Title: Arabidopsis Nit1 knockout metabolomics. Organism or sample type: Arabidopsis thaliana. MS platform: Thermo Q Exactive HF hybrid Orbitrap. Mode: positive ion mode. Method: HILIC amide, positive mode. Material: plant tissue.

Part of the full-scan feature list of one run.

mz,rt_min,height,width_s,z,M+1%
85.0522,8.52,1.2e6,3,-,-
485.1615,8.52,2.4e6,3,-,-
177.0396,8.52,2.2e6,3,-,-
356.1190,8.53,2.7e6,3,-,-
147.0911,8.53,1.3e6,9,-,-
233.0770,8.53,1.2e6,2,-,-
61.0399,8.54,7.3e6,1,-,-
130.0562,8.54,4.0e6,8,-,-
344.0913,8.55,8.4e6,5,1,16
107.0533,8.55,3.5e6,2,-,-
147.5675,8.55,1.4e6,5,-,-
153.1114,8.55,1.0e6,6,-,-
323.1312,8.55,4.4e6,4,-,-
117.0295,8.55,3.8e6,3,-,-
278.1169,8.55,2.4e6,3,-,-
353.1168,8.55,1.7e6,2,-,-
230.1865,8.55,1.7e6,3,-,-
258.2175,8.55,1.6e6,2,-,-
261.1083,8.55,1.4e6,4,-,-
151.1016,8.55,1.1e6,2,-,-
146.5883,8.55,1.1e6,3,-,-
212.1758,8.56,4.4e6,2,-,-
178.0589,8.56,1.8e6,3,-,-
243.0978,8.56,1.2e6,2,-,-
130.0585,8.56,1.1e6,2,-,-
130.0567,8.57,3.8e6,3,-,-
83.0605,8.57,1.9e6,5,-,-
146.5873,8.57,1.5e6,7,-,-
251.1061,8.57,1.2e6,2,-,-
263.2546,8.57,1.0e6,3,-,-
266.1237,8.57,7.1e6,5,1,13
244.1295,8.57,4.1e6,3,-,-
256.1296,8.57,2.1e6,5,-,-
457.1122,8.57,2.0e6,4,-,-
375.0988,8.57,1.7e6,4,-,-
344.1093,8.57,1.3e6,3,-,-
265.1032,8.58,5.5e6,4,1,6
199.0440,8.58,4.4e6,6,-,-
215.0178,8.58,2.9e6,6,-,-
346.1249,8.58,1.9e6,3,-,-
